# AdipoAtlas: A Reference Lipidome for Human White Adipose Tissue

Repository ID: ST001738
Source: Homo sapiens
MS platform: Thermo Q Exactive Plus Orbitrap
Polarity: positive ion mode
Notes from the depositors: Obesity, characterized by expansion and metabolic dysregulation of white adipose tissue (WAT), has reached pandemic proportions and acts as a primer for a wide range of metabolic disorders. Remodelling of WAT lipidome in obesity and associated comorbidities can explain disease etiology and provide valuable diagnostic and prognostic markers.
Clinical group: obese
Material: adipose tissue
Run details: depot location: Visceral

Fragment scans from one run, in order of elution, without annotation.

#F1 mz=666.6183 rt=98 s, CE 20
59.050  100, 117.092  72, 175.133  28, 233.175  23, 89.060  18, 187.874  15, 606.410  15, 518.587  13, 507.305  13, 60.053  13, 538.912  12, 99.853  12

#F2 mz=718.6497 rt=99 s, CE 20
89.060  100, 661.889  48, 133.086  44, 343.794  35, 56.086  34, 50.056  29

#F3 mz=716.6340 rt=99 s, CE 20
101.060  100, 59.050  51, 227.201  39, 133.086  35, 89.060  33, 175.133  20, 127.863  18, 233.176  16, 417.097  16, 117.091  15, 85.871  14, 87.044  14, 181.786  14, 144.118  13, 50.958  13

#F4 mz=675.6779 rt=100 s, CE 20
59.050  100, 117.091  92, 89.060  46, 175.133  42, 118.095  28, 183.776  24

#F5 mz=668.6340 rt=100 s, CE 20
133.086  100, 89.060  88, 227.200  80, 544.636  64, 59.050  61, 175.132  58, 449.817  57, 125.986  55, 74.031  51

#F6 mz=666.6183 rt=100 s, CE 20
59.050  100, 117.091  87, 175.133  55, 233.175  20, 91.928  17, 585.155  15, 133.086  15, 248.898  14, 51.901  14, 175.888  13, 319.924  13, 554.668  13, 264.983  13, 242.227  13, 74.925  12

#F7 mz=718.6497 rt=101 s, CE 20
89.060  100, 133.086  98, 101.060  57, 239.980  45, 180.815  43, 177.112  41, 151.086  38

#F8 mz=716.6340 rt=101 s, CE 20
101.060  100, 59.050  59, 133.086  55, 227.201  46, 89.060  34, 177.113  21, 117.091  17, 93.863  17

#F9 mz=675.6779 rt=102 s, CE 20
117.091  100, 59.050  83, 89.060  60, 133.086  44, 118.095  32, 175.134  30, 494.393  29, 640.806  29

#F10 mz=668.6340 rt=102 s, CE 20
369.298  100, 227.202  87, 117.092  78, 50.042  67, 115.140  64, 395.316  63, 237.005  62, 91.997  61, 400.008  59, 401.184  55, 373.978  55, 275.755  52, 68.013  51

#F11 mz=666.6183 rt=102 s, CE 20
59.050  100, 117.091  62, 175.133  35, 233.175  14, 181.116  12, 332.234  12, 89.060  12, 60.054  11, 290.201  11, 426.802  10, 365.107  9

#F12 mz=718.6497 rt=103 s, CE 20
71.067  100, 71.063  90, 133.086  29, 89.060  23, 363.898  13, 715.710  13, 255.233  12, 248.798  12, 117.091  12, 196.095  11, 103.064  10

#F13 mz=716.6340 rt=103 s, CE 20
101.060  100, 133.086  58, 59.050  48, 89.060  44, 117.092  31, 177.112  24, 87.044  16, 73.029  15, 277.968  15, 139.089  13, 65.958  13

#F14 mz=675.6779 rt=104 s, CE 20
59.050  100, 117.091  87, 133.086  50, 175.133  49, 324.188  44, 493.483  41, 86.938  38, 267.026  32, 114.885  32, 165.099  30

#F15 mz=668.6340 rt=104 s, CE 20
199.133  100, 256.235  57, 642.416  55, 484.718  55, 255.233  50, 97.903  49, 471.690  45

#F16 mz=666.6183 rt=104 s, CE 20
59.050  100, 117.091  62, 233.175  26, 175.133  24, 115.076  17, 133.086  15, 57.034  15, 89.061  12, 302.348  12, 463.107  11, 566.858  11, 95.917  10, 99.080  10

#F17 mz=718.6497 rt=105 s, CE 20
89.060  100, 133.086  88, 255.231  48, 177.112  38, 204.847  35, 301.706  34, 466.878  34, 53.985  33, 204.900  31, 59.050  30, 104.899  27

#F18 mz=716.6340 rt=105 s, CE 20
71.065  100, 101.060  38, 133.086  20, 89.060  18, 59.050  15, 117.092  14, 177.112  11, 227.200  8, 102.068  7, 233.176  7, 476.532  7, 175.132  6, 313.905  6, 51.045  5, 279.088  5

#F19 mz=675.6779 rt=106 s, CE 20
117.091  100, 59.050  73, 175.132  48, 323.185  46, 393.989  33, 324.189  30, 599.469  29, 150.949  27, 234.134  27, 434.187  26, 235.899  26, 426.502  25, 130.864  25, 227.202  23

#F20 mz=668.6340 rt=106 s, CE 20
199.133  100, 117.091  61, 89.060  58, 133.086  57, 255.232  56, 59.050  54, 369.302  54, 455.672  46

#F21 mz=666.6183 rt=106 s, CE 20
59.050  100, 117.091  60, 175.133  27, 89.061  18, 115.076  15, 233.175  14, 133.085  13, 87.045  12, 255.232  11, 144.011  10, 118.095  10, 584.850  10, 64.027  9, 67.056  9

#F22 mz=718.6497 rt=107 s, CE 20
89.060  100, 133.086  70, 440.520  38, 521.432  36

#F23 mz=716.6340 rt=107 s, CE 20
101.060  100, 89.060  86, 133.086  72, 59.050  68, 309.278  31, 117.091  29, 177.112  29, 175.133  23, 57.035  21, 320.058  18, 73.028  18, 517.000  17, 59.056  16, 79.896  14

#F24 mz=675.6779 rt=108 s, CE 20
59.050  100, 117.091  88, 528.305  55, 133.086  52, 472.243  46, 490.256  44, 324.189  39, 434.187  39, 267.123  39, 416.178  36, 124.884  33, 433.188  31, 268.893  31, 212.994  30, 181.199  29, 471.242  28, 202.776  28, 528.886  27

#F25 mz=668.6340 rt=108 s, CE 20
199.133  100, 89.060  90, 59.050  78, 255.230  70, 446.773  58, 447.789  58, 289.071  55, 518.115  54, 545.746  52

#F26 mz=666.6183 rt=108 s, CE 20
59.050  100, 117.091  65, 175.133  34, 233.175  16, 118.095  13, 57.034  13, 115.076  12, 544.135  11, 62.037  10, 247.116  10, 326.034  9, 53.924  9, 50.904  8

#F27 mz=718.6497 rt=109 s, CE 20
133.086  100, 89.060  89, 557.912  85, 50.062  78, 79.003  77, 387.457  75, 177.113  74, 267.334  71, 102.881  67, 194.215  63, 374.431  63

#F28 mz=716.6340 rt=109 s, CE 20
101.060  100, 133.086  78, 89.060  73, 177.112  52, 59.050  43, 117.091  39, 503.308  21, 309.278  19, 638.232  19, 87.044  17, 257.747  16, 465.745  15, 81.973  14, 73.017  14, 85.065  13

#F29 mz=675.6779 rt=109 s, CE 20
71.066  100, 71.062  88, 59.050  52, 117.091  43, 324.189  31, 434.187  27, 528.304  25, 323.185  25, 490.248  23, 133.086  22, 267.123  22, 71.069  21, 433.189  20, 472.242  19, 416.181  18, 527.299  17, 89.060  14, 175.132  14, 433.381  13

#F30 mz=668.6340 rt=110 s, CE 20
59.050  100, 133.086  79, 241.760  66, 170.166  58, 215.128  51, 429.126  50, 547.044  48, 348.328  47, 495.596  46

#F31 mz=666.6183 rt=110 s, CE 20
59.050  100, 117.091  69, 175.133  39, 233.175  12, 118.094  12, 89.060  11, 115.076  10, 176.137  10, 598.381  10, 621.078  9, 103.990  8

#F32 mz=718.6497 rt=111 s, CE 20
59.050  100, 184.074  71, 352.006  69, 616.086  68, 644.483  64, 164.920  62

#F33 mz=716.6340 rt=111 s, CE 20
133.086  100, 101.060  93, 89.060  75, 59.050  49, 177.112  39, 117.091  24, 175.132  17, 97.104  14, 309.281  13, 165.891  11, 131.071  11, 60.057  10, 72.024  10

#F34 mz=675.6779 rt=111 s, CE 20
323.185  100, 117.091  89, 59.050  84, 528.301  84, 434.188  83, 324.188  82, 472.239  69, 490.250  52, 416.177  49, 267.122  47, 433.188  39, 89.060  38, 268.125  31, 415.172  31, 115.075  27, 672.562  26, 405.473  24, 133.086  22

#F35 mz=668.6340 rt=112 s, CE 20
71.065  100, 71.068  15, 117.091  8, 575.440  7, 59.050  7, 273.069  6, 148.828  6, 395.313  6, 57.070  6, 172.153  5, 74.954  5, 54.086  5

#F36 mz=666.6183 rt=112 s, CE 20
59.050  100, 117.091  75, 175.133  41, 233.175  22, 133.086  12, 649.448  11, 507.845  11, 115.076  11, 57.034  10, 60.053  10, 379.393  9, 460.472  9, 98.060  8

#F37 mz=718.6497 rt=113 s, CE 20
133.086  100, 177.112  62, 89.060  57, 59.050  46, 474.962  43, 65.953  40, 500.284  40

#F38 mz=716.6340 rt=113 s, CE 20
133.086  100, 101.060  76, 89.060  69, 177.112  48, 59.050  47, 503.304  24, 117.091  23, 309.277  21, 175.133  18, 337.674  14, 520.584  13, 60.057  13, 73.907  12, 407.124  12, 269.304  10

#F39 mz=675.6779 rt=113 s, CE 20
528.306  100, 117.091  98, 324.190  97, 323.187  97, 433.187  88, 434.189  76, 59.050  68, 416.179  63, 472.239  61, 267.122  60, 268.126  42, 490.254  41, 175.133  38, 605.715  34, 338.899  31, 97.916  31, 133.967  27, 107.962  26, 95.936  23

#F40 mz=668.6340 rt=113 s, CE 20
199.134  100, 59.050  80, 133.086  61, 609.626  60, 555.944  56, 101.004  52, 155.029  52, 379.219  51, 217.829  50, 294.075  50, 391.678  49, 290.142  49, 196.051  48, 369.298  47, 200.930  46
